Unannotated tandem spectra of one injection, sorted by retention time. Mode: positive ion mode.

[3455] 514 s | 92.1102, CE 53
52.019:14.0;53.456:7.1;56.013:9.6;61.109:8.1;80.256:8.1
89.798:8.4;92.110:100.0

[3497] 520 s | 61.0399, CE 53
51.223:2.1;51.342:1.9;54.606:1.8;61.040:100.0

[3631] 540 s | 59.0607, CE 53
54.274:88.6;56.371:100.0

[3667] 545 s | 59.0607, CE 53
53.381:100.0

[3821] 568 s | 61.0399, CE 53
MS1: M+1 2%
53.038:3.8;53.078:3.3;57.185:3.2;61.040:100.0

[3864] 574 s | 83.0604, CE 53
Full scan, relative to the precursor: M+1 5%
55.066:35.5;83.060:100.0

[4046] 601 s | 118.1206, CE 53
58.066:100.0;59.073:47.4

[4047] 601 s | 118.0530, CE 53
58.066:100.0;59.073:46.0

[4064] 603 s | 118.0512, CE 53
58.066:100.0;59.073:44.3

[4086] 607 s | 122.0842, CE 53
75.076:100.0;122.085:17.8

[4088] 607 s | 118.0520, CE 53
58.066:100.0;59.073:45.2

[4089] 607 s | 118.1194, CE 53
58.065:100.0;59.073:45.6

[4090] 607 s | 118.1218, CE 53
58.065:100.0;59.073:41.4

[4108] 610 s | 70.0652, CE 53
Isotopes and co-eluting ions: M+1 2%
68.050:1.8;70.065:100.0

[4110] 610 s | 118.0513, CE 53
58.065:100.0;59.073:42.4

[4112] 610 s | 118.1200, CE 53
58.066:100.0;59.073:43.1

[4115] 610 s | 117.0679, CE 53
70.065:27.9;71.069:100.0

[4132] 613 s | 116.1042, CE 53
70.065:100.0

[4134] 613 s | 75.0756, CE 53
66.879:1.2;68.961:0.9;73.060:2.1;73.449:1.0;75.076:100.0

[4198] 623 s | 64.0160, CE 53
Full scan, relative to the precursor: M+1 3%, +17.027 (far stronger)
53.443:46.9;53.772:40.5;64.018:100.0

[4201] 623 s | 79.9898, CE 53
52.219:73.9;54.329:80.6;54.877:100.0;60.700:85.0;77.293:86.0

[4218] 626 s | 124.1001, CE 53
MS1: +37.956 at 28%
59.068:29.9;61.065:5.3;77.091:100.0

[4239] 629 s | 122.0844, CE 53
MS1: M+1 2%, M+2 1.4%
75.076:100.0;105.070:6.7;122.085:17.1

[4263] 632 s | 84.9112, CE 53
84.911:100.0

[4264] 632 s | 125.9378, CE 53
84.911:100.0

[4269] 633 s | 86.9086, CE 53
86.909:100.0

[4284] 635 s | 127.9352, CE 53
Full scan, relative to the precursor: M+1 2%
86.909:100.0

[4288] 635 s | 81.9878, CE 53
53.935:25.0;54.034:31.0;55.038:100.0;59.984:29.7

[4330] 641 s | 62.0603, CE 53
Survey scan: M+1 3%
62.060:100.0

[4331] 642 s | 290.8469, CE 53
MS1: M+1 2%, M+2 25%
122.925:100.0;206.886:24.6

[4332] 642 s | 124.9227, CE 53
51.898:60.1;70.044:60.7;84.045:100.0;109.076:94.0;124.923:66.1

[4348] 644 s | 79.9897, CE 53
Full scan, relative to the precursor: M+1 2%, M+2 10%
50.600:81.0;54.754:100.0;56.806:89.7;64.999:86.3;76.034:96.6

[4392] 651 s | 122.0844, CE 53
75.076:100.0;105.070:3.7;122.085:17.4

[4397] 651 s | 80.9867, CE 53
53.998:37.8;54.034:100.0

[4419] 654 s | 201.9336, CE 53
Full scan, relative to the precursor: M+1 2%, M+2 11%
92.005:3.0;144.081:4.6;197.222:2.8;201.934:100.0

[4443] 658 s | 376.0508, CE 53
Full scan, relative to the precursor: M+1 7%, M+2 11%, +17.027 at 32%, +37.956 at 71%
72.081:3.8;108.012:11.5;126.022:100.0;251.037:34.1

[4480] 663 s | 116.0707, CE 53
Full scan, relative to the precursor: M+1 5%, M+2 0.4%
70.065:100.0;116.071:17.1

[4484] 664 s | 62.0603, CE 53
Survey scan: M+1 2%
62.060:100.0

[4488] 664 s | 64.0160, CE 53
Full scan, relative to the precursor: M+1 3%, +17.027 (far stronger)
50.270:36.4;52.772:35.0;54.744:38.2;64.018:100.0

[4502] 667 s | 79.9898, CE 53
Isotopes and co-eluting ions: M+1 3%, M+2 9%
53.022:100.0;78.366:80.3

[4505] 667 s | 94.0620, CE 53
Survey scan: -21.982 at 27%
52.019:38.2;52.217:20.1;60.304:24.0;67.042:22.6;83.368:24.3
87.759:23.1;94.062:100.0

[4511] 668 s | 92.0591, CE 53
52.019:26.2;74.087:24.7;77.083:24.5;92.059:100.0

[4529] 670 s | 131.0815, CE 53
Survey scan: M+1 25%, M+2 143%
90.055:100.0

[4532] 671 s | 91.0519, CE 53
55.005:8.9;71.069:11.4;73.078:12.7;73.084:100.0;80.983:9.6
91.053:36.8

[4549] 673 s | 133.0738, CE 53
87.100:4.3;88.059:4.9;90.055:55.8;91.058:100.0;92.059:4.0
115.070:3.6

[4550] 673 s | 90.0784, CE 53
61.000:14.8;70.065:14.9;72.081:100.0

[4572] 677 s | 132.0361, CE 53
87.055:4.6;90.055:100.0;114.066:3.0

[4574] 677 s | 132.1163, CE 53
87.055:5.0;90.055:100.0;114.066:3.2

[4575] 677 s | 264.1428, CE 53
90.055:46.3;91.058:20.4;132.077:100.0;133.081:72.3

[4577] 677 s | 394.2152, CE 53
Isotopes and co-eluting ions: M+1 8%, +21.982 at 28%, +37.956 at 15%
90.055:32.2;132.077:100.0;263.146:17.1

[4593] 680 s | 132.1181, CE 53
87.055:4.7;90.055:100.0;114.066:3.0

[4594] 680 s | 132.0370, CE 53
87.055:4.8;90.055:100.0

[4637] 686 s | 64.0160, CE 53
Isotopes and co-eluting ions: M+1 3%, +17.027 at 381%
64.019:100.0

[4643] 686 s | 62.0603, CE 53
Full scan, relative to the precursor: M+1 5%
62.060:100.0

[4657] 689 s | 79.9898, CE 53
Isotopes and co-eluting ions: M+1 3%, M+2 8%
64.640:100.0

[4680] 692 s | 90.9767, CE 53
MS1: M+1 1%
62.982:25.0;73.084:100.0

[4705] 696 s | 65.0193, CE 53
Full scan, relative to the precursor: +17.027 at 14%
55.484:83.2;56.320:100.0;56.356:85.4;58.404:96.5;58.572:92.4
58.586:77.7

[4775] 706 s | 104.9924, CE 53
64.016:100.0

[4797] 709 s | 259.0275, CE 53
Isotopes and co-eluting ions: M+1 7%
173.030:5.9;191.040:100.0

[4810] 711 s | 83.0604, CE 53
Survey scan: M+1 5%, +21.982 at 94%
56.050:100.0

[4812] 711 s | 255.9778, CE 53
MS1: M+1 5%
120.003:100.0

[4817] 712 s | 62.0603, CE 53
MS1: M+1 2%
51.200:2.8;62.060:100.0

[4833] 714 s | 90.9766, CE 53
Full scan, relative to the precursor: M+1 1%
50.016:6.9;71.069:6.6;73.084:100.0

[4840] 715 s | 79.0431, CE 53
52.019:100.0;64.574:5.2;71.235:4.3;79.043:15.3

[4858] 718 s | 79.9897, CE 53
51.197:96.9;54.712:89.7;69.531:100.0;75.755:95.9

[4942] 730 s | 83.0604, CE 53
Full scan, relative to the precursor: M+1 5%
65.681:22.9;83.060:100.0

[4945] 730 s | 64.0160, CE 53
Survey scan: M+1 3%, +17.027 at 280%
64.018:100.0

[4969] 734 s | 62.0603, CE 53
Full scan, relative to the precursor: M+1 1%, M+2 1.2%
51.647:5.2;56.479:5.7;62.060:100.0

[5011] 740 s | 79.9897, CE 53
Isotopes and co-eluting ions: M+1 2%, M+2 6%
55.812:81.9;61.208:84.3;62.073:93.4;66.943:80.0;67.065:100.0
67.465:82.8;69.320:94.9

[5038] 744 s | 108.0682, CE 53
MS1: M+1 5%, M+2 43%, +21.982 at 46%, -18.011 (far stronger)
50.975:36.2;52.898:41.5;63.000:100.0;102.132:41.5

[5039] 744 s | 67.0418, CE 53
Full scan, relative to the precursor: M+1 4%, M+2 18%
55.453:100.0;59.440:88.0

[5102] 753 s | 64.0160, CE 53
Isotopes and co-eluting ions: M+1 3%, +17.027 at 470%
50.022:56.5;64.018:100.0

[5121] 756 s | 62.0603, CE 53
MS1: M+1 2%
58.999:4.1;59.862:3.5;60.090:3.9;62.060:100.0

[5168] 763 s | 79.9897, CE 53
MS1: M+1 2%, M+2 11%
51.701:100.0;53.022:93.0

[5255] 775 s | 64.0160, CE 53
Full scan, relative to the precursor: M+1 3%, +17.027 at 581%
52.954:50.2;54.930:44.3;64.019:100.0

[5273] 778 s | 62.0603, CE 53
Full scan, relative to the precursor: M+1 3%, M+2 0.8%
57.207:3.6;62.060:100.0

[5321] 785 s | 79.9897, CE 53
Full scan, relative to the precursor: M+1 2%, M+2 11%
59.053:100.0;64.934:73.3;68.611:73.9

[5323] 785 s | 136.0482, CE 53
91.054:30.4;92.004:32.5;92.025:21.0;119.035:100.0

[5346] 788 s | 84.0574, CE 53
52.946:50.1;53.992:47.4;56.050:100.0;62.957:57.6

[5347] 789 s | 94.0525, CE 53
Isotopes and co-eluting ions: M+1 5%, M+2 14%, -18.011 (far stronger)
52.019:100.0;67.042:42.2;69.986:38.3

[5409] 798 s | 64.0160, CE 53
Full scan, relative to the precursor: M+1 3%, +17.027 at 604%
57.290:46.6;64.018:100.0

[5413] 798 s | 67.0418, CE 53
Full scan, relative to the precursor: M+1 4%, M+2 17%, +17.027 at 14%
66.034:81.7;67.029:100.0

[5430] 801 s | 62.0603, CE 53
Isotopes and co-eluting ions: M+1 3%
62.060:100.0;62.547:5.1

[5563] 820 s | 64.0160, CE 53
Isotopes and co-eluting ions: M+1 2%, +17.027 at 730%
54.729:41.0;64.019:100.0

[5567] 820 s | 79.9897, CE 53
53.003:90.0;54.165:85.8;56.531:79.1;64.708:93.6;70.005:84.2
77.813:100.0

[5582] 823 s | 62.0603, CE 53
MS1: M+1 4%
61.439:5.7;62.060:100.0

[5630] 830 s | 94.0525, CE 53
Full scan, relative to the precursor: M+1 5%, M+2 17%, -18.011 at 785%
52.018:71.4;79.889:55.0;81.378:64.8;89.566:65.6;92.001:100.0

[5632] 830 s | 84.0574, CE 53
56.050:100.0;84.056:47.7

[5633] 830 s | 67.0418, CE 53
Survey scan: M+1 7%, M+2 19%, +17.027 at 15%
53.435:82.3;57.852:100.0;58.764:89.5

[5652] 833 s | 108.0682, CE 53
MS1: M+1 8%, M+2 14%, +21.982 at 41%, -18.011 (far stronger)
63.000:100.0;67.029:34.2;72.081:36.2;79.068:33.4

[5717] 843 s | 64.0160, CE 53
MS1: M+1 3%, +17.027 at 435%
50.966:37.9;54.451:34.8;64.018:100.0

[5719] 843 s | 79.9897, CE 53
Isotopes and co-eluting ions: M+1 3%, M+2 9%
57.729:86.1;67.394:100.0

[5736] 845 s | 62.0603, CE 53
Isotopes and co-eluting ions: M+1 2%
53.689:4.6;62.060:100.0

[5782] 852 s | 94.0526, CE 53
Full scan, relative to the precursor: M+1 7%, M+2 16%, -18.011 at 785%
51.630:47.1;52.019:100.0;53.026:53.9;54.218:41.6;58.452:44.9
67.668:51.5;68.607:53.4;71.450:47.0;92.004:58.4

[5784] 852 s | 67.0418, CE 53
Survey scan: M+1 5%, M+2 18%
52.886:86.1;57.677:100.0

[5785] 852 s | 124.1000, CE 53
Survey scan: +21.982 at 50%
51.903:7.9;59.068:33.9;77.091:100.0;92.003:18.5

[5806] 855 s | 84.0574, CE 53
56.050:100.0;57.053:43.4

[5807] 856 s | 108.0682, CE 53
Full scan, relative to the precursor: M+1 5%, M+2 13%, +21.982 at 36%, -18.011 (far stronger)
61.970:32.0;63.000:100.0;84.069:32.6

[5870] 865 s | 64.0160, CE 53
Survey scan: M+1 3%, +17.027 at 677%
57.450:49.4;61.836:41.4;64.018:100.0

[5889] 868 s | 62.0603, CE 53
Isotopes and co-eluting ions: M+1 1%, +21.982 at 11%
54.903:5.9;55.799:5.4;57.981:5.9;62.060:100.0

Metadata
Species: Mus musculus
Mass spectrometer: Thermo Q Exactive Orbitrap
Time: 4 h after injection
Material: duodenum intestinal content
Treatment: vehicle (saline)
Run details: treatment group: Vehicle; chromatography: HILIC; Merck SeQuant ZIC-HILIC (150 x 2.1 mm, 5 µm); sample source: Intestinal content
Project: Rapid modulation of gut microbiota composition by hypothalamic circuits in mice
